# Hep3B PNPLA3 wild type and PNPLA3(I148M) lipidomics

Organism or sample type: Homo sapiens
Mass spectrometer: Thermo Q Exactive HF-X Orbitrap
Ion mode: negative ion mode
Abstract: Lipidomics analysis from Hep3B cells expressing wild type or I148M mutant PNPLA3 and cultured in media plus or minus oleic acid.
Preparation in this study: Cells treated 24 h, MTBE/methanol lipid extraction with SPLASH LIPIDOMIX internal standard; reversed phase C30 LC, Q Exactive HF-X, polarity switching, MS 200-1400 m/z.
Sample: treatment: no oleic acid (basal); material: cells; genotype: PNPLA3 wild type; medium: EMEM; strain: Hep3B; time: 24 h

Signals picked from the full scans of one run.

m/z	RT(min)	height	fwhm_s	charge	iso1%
861.5504	12.16	8.3e5	6	-	-
820.5113	12.16	5.4e5	8	1	50
748.5293	12.21	2.6e6	10	1	47
862.5577	12.21	6.6e5	11	1	57
761.5354	12.22	3.8e5	10	1	43
774.5291	12.24	1.3e6	14	1	49
899.5658	12.25	1.1e6	6	1	59
812.5452	12.26	8.9e6	11	1	51
836.5445	12.26	2.4e6	10	1	52
248.9602	12.29	2.4e6	14	1	5
813.5972	12.29	1.5e6	28	1	53
754.5398	12.40	1.1e6	8	1	41
793.6288	12.40	6.8e5	28	-	-
687.4970	12.40	4.6e5	12	1	42
838.5973	12.41	4.4e5	11	1	57
775.5977	12.44	1.3e7	7	1	48
904.6073	12.44	2.1e6	7	1	57
842.5928	12.44	1.6e6	19	1	71
878.5918	12.46	1.3e7	7	1	56
715.5747	12.46	7.0e5	7	1	36
676.5137	12.46	7.0e5	7	1	47
946.5804	12.46	3.7e5	5	1	58
913.5812	12.49	2.9e6	6	1	56
608.5257	12.49	1.7e6	7	1	42
778.5609	12.50	1.2e8	7	1	46
740.5241	12.50	6.6e6	7	1	46
718.5401	12.50	2.8e6	9	1	46
846.5486	12.50	2.4e6	7	1	48
1512.1203	12.50	1.4e6	6	1	88
1638.1691	12.50	3.9e5	6	1	64
1538.1365	12.53	4.2e6	8	1	102
768.5469	12.53	9.1e5	17	-	-
778.4763	12.53	7.1e5	9	-	-
887.5656	12.54	8.7e6	6	1	50
906.6215	12.54	8.5e5	15	1	53
1647.1414	12.54	3.9e5	4	1	97
816.5531	12.57	4.7e6	8	1	45
201.1494	12.57	4.8e5	15	-	-
766.5398	12.59	6.0e6	17	1	51
214.4146	12.59	6.5e5	16	-	-
